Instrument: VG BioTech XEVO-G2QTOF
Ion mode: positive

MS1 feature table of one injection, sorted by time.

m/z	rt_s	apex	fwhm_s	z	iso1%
637.258	255	4.4e2	2	-	-
304.050	255	4.8e2	1	-	-
207.159	255	4.5e2	2	-	-
620.256	255	8.3e2	3	1	50
581.210	255	6.8e2	1	-	-
507.213	255	6.0e2	1	-	-
649.213	255	5.7e2	1	-	-
631.205	255	1.1e3	3	-	-
473.201	255	5.9e2	4	-	-
207.065	255	1.3e3	4	-	-
301.030	255	5.3e2	1	-	-
210.153	255	4.6e2	1	-	-
705.233	256	1.3e3	2	-	-
636.248	256	1.0e3	3	-	-
405.128	256	4.8e2	2	-	-
708.220	256	4.3e2	1	-	-
207.138	256	1.3e3	5	-	-
321.097	256	5.0e2	2	-	-
672.262	256	6.2e2	2	-	-
545.202	256	6.1e2	1	-	-
664.210	256	8.1e2	2	-	-
455.193	256	5.4e2	2	-	-
295.093	256	4.6e2	1	-	-
337.091	256	4.4e2	3	-	-
225.148	257	9.1e2	5	-	-
707.223	257	9.0e2	1	-	-
137.096	257	5.4e2	2	-	-
287.053	257	6.0e2	1	-	-
344.145	257	5.9e2	1	-	-
666.213	257	9.5e2	1	-	-
705.228	257	6.9e2	1	-	-
706.228	257	1.2e3	1	-	-
163.040	257	5.9e2	2	-	-
483.204	257	6.1e2	1	-	-
695.287	257	5.9e2	2	-	-
130.065	257	4.4e2	2	-	-
151.112	257	1.1e3	3	-	-
372.209	257	9.4e2	3	-	-
465.192	257	6.2e2	2	-	-
273.087	257	1.4e3	3	1	20
610.167	257	7.4e2	3	-	-
314.136	257	4.7e2	1	-	-
545.256	258	5.1e2	1	-	-
511.196	258	9.0e2	2	-	-
672.273	258	5.8e2	2	-	-
706.199	258	5.3e2	2	-	-
465.181	258	4.9e2	0	-	-
668.228	258	4.8e2	2	-	-
805.317	258	4.3e2	1	-	-
499.144	258	6.0e2	3	-	-
295.093	258	4.3e2	1	-	-
494.187	258	9.2e2	2	-	-
652.240	258	6.0e2	0	-	-
219.173	258	4.4e2	3	-	-
628.177	258	9.2e2	3	-	-
529.207	258	6.6e2	1	1	41
503.250	258	6.5e2	2	-	-
705.283	258	4.8e2	2	-	-
303.045	258	4.5e2	1	-	-
511.183	258	4.5e2	1	-	-
236.143	258	9.0e2	3	-	-
511.203	258	8.9e2	1	-	-
628.190	258	5.8e2	1	-	-
785.194	259	1.2e3	3	1	27
637.164	259	6.1e2	0	-	-
303.121	259	4.5e2	1	-	-
667.235	259	1.1e3	1	-	-
785.179	259	9.9e2	3	-	-
501.243	259	5.2e2	1	-	-
292.093	259	4.6e2	1	-	-
786.204	259	5.4e2	1	-	-
841.348	259	6.2e2	2	-	-
177.054	259	5.4e2	3	-	-
402.158	259	5.7e2	1	-	-
158.001	259	5.4e2	2	-	-
652.232	259	9.6e2	1	-	-
175.148	259	4.6e2	3	-	-
265.107	259	8.3e2	3	-	-
664.210	259	7.5e2	2	-	-
858.369	259	4.6e2	2	-	-
636.230	260	4.8e2	1	1	28
620.226	260	8.8e2	2	-	-
668.243	260	6.6e2	1	-	-
402.165	260	5.2e2	2	-	-
303.127	260	4.3e2	1	-	-
376.283	260	5.4e2	3	-	-
217.158	260	4.6e2	1	-	-
205.085	260	8.3e2	3	-	-
723.283	260	5.3e2	1	-	-
450.112	260	9.2e2	5	1	31
636.244	260	7.5e2	2	-	-
637.159	260	6.6e2	2	-	-
655.165	260	5.8e2	3	-	-
303.123	260	6.1e2	1	-	-
551.102	260	5.0e2	1	-	-
579.391	260	4.6e2	2	-	-
620.211	261	7.5e2	2	-	-
637.169	261	5.7e2	1	-	-
485.210	261	6.2e2	1	-	-
566.153	261	4.5e2	1	-	-
708.283	261	4.8e2	1	-	-
837.297	261	4.4e2	2	-	-
512.196	261	1.3e3	1	1	24
450.106	261	8.4e2	2	-	-
409.164	262	1.0e3	1	-	-
158.960	262	8.0e2	7	-	-
566.159	262	4.4e2	1	-	-
622.243	262	4.3e2	1	-	-
192.147	262	1.3e3	3	-	-
485.204	262	7.1e2	3	-	-
137.096	262	1.3e3	3	-	-
409.172	262	6.1e2	1	-	-
207.138	262	5.3e2	2	-	-
149.132	262	4.7e2	2	-	-
372.210	262	5.1e2	1	-	-
405.130	262	9.6e2	3	-	-
158.002	263	5.2e2	5	-	-
706.228	263	5.4e2	1	-	-
620.242	263	4.7e2	1	-	-
149.133	263	4.4e2	2	-	-
303.051	263	5.3e2	2	-	-
621.203	263	5.0e2	3	-	-
706.239	263	4.5e2	1	-	-
500.186	263	6.4e2	1	-	-
337.123	263	5.7e2	1	-	-
314.139	263	6.1e2	3	-	-
251.137	264	4.5e2	1	-	-
337.128	264	6.0e2	1	-	-
576.278	264	9.7e2	1	-	-
578.278	264	5.6e2	1	-	-
705.238	264	7.9e2	3	-	-
577.274	264	5.2e2	2	-	-
723.287	264	4.8e2	1	-	-
787.213	264	8.1e2	1	-	-
706.227	264	4.8e2	1	-	-
163.038	264	7.0e2	4	-	-
560.268	264	4.5e2	2	-	-
450.107	265	5.7e2	1	-	-
787.206	265	8.0e2	1	-	-
578.285	265	5.7e2	2	-	-
591.209	265	5.6e2	1	1	42
573.197	265	5.5e2	2	-	-
606.270	265	6.9e2	2	-	-
662.214	265	6.9e2	2	-	-
787.219	265	6.7e2	2	-	-
576.268	265	1.3e3	2	-	-
375.240	265	8.3e2	2	-	-
706.216	265	5.2e2	1	-	-
450.114	265	7.5e2	1	1	16
606.281	265	5.6e2	1	-	-
788.203	265	5.1e2	2	-	-
149.132	265	4.4e2	3	-	-
479.120	265	9.7e2	3	-	-
596.161	265	5.5e2	1	-	-
604.257	266	1.0e3	2	1	39
371.197	266	7.6e2	1	-	-
375.235	266	7.5e2	2	-	-
416.259	266	1.3e3	1	-	-
690.222	266	6.0e2	1	-	-
788.209	266	5.1e2	1	-	-
576.260	266	4.9e2	1	-	-
527.186	266	4.5e2	1	-	-
163.147	266	6.8e2	3	-	-
662.234	266	6.6e2	1	-	-
1354.463	266	7.3e2	2	-	-
1354.442	266	7.8e2	1	-	-
251.135	266	5.4e2	1	-	-
576.266	267	4.5e2	1	-	-
662.243	267	6.2e2	1	-	-
1020.395	267	1.1e3	2	-	-
151.111	267	8.3e2	3	-	-
173.132	267	4.6e2	2	-	-
416.266	267	1.1e3	1	-	-
604.248	267	5.5e2	1	1	47
163.151	267	5.4e2	1	-	-
527.193	267	5.1e2	1	-	-
265.179	267	9.0e2	2	-	-
852.271	267	5.8e2	2	-	-
410.162	267	4.7e2	1	-	-
690.228	268	5.6e2	2	-	-
207.067	268	8.2e2	1	-	-
509.190	268	4.5e2	1	-	-
509.180	268	5.4e2	2	-	-
158.961	268	7.9e2	3	-	-
371.201	268	6.9e2	1	-	-
606.273	268	5.4e2	4	-	-
651.232	268	6.9e2	1	-	-
371.212	268	5.8e2	1	-	-
111.020	268	5.5e2	1	-	-
689.243	268	4.4e2	3	-	-
834.262	269	1.0e3	5	-	-
535.108	269	1.1e3	2	-	-
500.205	269	4.4e2	1	-	-
646.261	269	4.3e2	1	-	-
583.209	269	5.0e2	2	-	-
679.243	269	9.8e2	2	-	-
707.228	269	5.6e2	1	-	-
565.211	269	5.1e2	4	-	-
689.234	269	4.6e2	1	-	-
583.228	269	7.3e2	2	-	-
606.265	269	4.3e2	1	-	-
158.957	270	4.4e2	1	-	-
706.230	270	9.1e2	1	-	-
835.267	270	4.3e2	2	-	-
706.216	270	1.1e3	3	-	-
707.214	270	6.9e2	2	-	-
834.286	270	8.5e2	1	-	-
677.241	270	5.8e2	4	-	-
410.166	271	6.8e2	1	-	-
637.244	271	1.1e3	2	-	-
606.271	271	5.1e2	1	-	-
772.191	271	4.6e2	1	-	-
660.246	271	1.2e3	4	1	54
393.186	271	7.9e2	3	-	-
691.243	272	5.5e2	1	-	-
163.148	272	1.2e3	3	-	-
626.161	272	5.8e2	1	-	-
625.178	272	5.6e2	1	-	-
964.504	272	7.2e2	2	-	-
424.119	272	5.4e2	1	-	-
411.163	272	9.5e2	2	-	-
742.395	272	6.3e2	2	-	-
147.116	272	5.4e2	2	-	-
742.419	272	5.2e2	2	1	59
527.191	272	1.4e3	4	1	31
135.080	272	1.2e3	3	-	-
595.314	272	1.1e3	3	1	35
576.292	272	4.8e2	1	-	-
794.317	272	4.3e2	2	1	70
417.265	272	1.0e3	2	-	-
107.084	272	7.6e2	2	-	-
175.147	272	4.3e2	2	-	-
193.155	272	9.4e2	1	-	-
1061.421	272	7.9e2	2	-	-
121.100	272	5.6e2	3	-	-
576.274	272	8.6e2	2	-	-
545.204	272	7.4e2	3	1	31
638.252	272	6.6e2	1	-	-
643.169	272	5.6e2	1	-	-
632.215	272	5.2e2	1	-	-
353.196	272	5.1e2	3	-	-
692.229	272	4.9e2	3	-	-
373.222	272	4.8e2	1	-	-
578.281	272	4.7e2	0	-	-
1060.426	273	1.1e3	1	-	-
1337.422	273	8.4e2	1	-	-
372.216	273	7.7e2	1	-	-
632.194	273	6.4e2	1	-	-
417.271	273	9.4e2	1	-	-
193.148	273	5.6e2	1	-	-
411.172	273	5.0e2	3	-	-
625.158	273	1.4e3	4	1	24
135.115	273	5.9e2	1	-	-
1021.424	273	1.1e3	1	1	24
1337.401	273	5.5e2	1	1	114
646.269	273	5.4e2	4	-	-
757.196	273	5.1e2	2	1	44
629.150	273	1.1e3	3	-	-
491.170	273	6.2e2	2	-	-
697.412	273	5.3e2	3	-	-
163.150	273	5.0e2	1	-	-
424.117	273	4.9e2	2	-	-
777.263	273	1.2e3	1	1	28
1337.446	273	4.9e2	3	-	-
509.181	273	1.4e3	2	-	-
777.253	273	9.0e2	3	1	68
207.138	273	5.9e2	2	-	-
393.195	273	4.6e2	1	-	-
606.263	273	1.2e3	3	1	30
491.179	273	4.8e2	1	-	-
629.137	273	5.1e2	1	-	-
673.213	274	1.2e3	3	-	-
643.176	274	5.0e2	2	-	-
691.247	274	4.3e2	1	-	-
651.212	274	1.1e3	1	-	-
812.272	274	4.6e2	1	-	-
817.222	274	1.3e3	2	-	-
576.292	274	4.4e2	2	-	-
369.122	274	4.4e2	1	-	-
664.206	274	8.6e2	2	-	-
651.220	275	1.4e3	1	-	-
545.201	275	1.1e3	2	-	-
817.215	275	8.9e2	1	-	-
527.188	275	8.7e2	3	-	-
416.271	275	7.5e2	1	-	-
631.202	275	5.1e2	1	-	-
1018.385	275	4.7e2	0	-	-
535.107	275	1.0e3	3	-	-
594.298	275	4.9e2	1	1	33
706.221	275	4.6e2	1	1	69
545.206	276	9.0e2	2	-	-
678.245	276	1.2e3	3	1	46
812.279	276	7.5e2	3	1	43
630.191	276	5.0e2	1	-	-
672.229	276	4.8e2	1	-	-
158.003	276	4.6e2	1	-	-
745.215	276	4.3e2	3	-	-
265.179	276	6.7e2	2	-	-
706.249	276	6.3e2	2	1	38
545.193	276	5.4e2	1	-	-
817.214	276	4.5e2	1	-	-
664.211	276	9.8e2	3	1	37
163.039	276	4.8e2	5	-	-
664.205	276	1.0e3	1	-	-
527.195	276	6.9e2	1	-	-
219.174	276	5.4e2	4	-	-
158.961	276	7.5e2	5	-	-
651.228	277	6.7e2	1	-	-
834.276	277	8.9e2	4	-	-
636.254	277	6.3e2	1	-	-
665.389	277	5.8e2	2	-	-
664.191	277	5.3e2	2	-	-
651.243	277	4.3e2	1	-	-
689.239	277	5.4e2	1	-	-
201.163	277	5.1e2	3	-	-
608.297	277	5.0e2	1	-	-
812.266	277	5.2e2	1	-	-
576.272	277	7.2e2	3	1	42
643.256	277	6.6e2	2	1	53
111.020	277	5.4e2	6	-	-
842.279	277	5.4e2	1	-	-
449.113	277	8.1e2	1	-	-
705.223	278	1.0e3	2	-	-
665.382	278	6.1e2	2	-	-
678.252	278	7.7e2	3	-	-
465.200	278	4.8e2	0	-	-
133.102	278	6.2e2	1	-	-
646.265	278	9.3e2	2	-	-
110.019	278	5.0e2	2	-	-
133.099	278	4.5e2	1	-	-
577.275	278	4.5e2	1	-	-
646.278	278	4.8e2	1	-	-
629.161	278	6.7e2	1	-	-
233.188	278	5.2e2	1	-	-
636.255	278	4.3e2	1	-	-
119.085	279	8.0e2	2	-	-
588.257	279	8.0e2	1	1	37
565.123	279	5.0e2	3	-	-
652.232	279	4.7e2	1	-	-
464.120	279	4.9e2	1	-	-
620.255	279	4.8e2	1	-	-
423.108	279	4.6e2	2	1	38
465.189	279	9.6e2	1	1	37
629.150	279	8.6e2	1	-	-
777.254	279	7.9e2	2	-	-
588.268	279	7.3e2	3	-	-
433.115	279	4.4e2	1	-	-
646.263	279	4.4e2	1	-	-
1016.353	279	6.8e2	2	1	73
665.392	279	5.4e2	2	-	-
207.064	280	4.7e2	1	-	-
158.003	280	6.7e2	4	-	-
629.157	280	4.8e2	2	-	-
465.182	280	7.7e2	2	-	-
636.222	280	4.7e2	1	-	-
509.182	280	9.5e2	5	1	38
1016.367	280	6.9e2	3	-	-
664.215	280	5.1e2	1	-	-
590.277	280	8.6e2	1	-	-
457.214	280	4.8e2	3	-	-
1263.436	280	5.6e2	2	1	75
643.175	281	6.1e2	1	-	-
605.251	281	5.2e2	2	-	-
636.221	281	4.8e2	2	-	-
1128.460	281	5.6e2	2	-	-
606.281	281	5.7e2	3	-	-
665.208	282	5.8e2	4	-	-
661.257	282	4.4e2	3	-	-
630.267	282	9.3e2	2	-	-
617.164	283	9.1e2	2	-	-
463.121	283	8.6e2	3	-	-
642.240	283	5.2e2	3	-	-
539.343	283	9.8e2	1	1	27
528.195	283	6.0e2	1	-	-
665.217	283	4.5e2	4	-	-
664.194	283	7.9e2	3	-	-
201.163	283	6.3e2	1	-	-
648.279	283	1.1e3	3	1	37
546.213	283	4.5e2	1	-	-
663.259	283	4.4e2	1	-	-
377.289	283	4.6e2	1	-	-
674.229	283	4.4e2	3	1	52
625.156	283	1.2e3	3	-	-
630.278	283	6.8e2	4	-	-
417.149	283	5.2e2	4	-	-
1206.377	283	4.7e2	2	-	-
175.147	284	4.3e2	3	-	-
788.304	284	8.2e2	1	-	-
664.205	284	1.3e3	4	-	-
330.132	284	5.4e2	3	-	-
427.225	284	4.8e2	2	-	-
235.167	284	4.7e2	1	-	-
1205.386	284	5.3e2	1	-	-
621.252	284	8.6e2	1	-	-
219.174	284	5.5e2	1	-	-
427.236	284	5.3e2	2	-	-
528.188	284	5.1e2	1	-	-
646.189	284	4.3e2	1	-	-
648.288	284	1.1e3	3	-	-
151.112	284	4.4e2	2	-	-
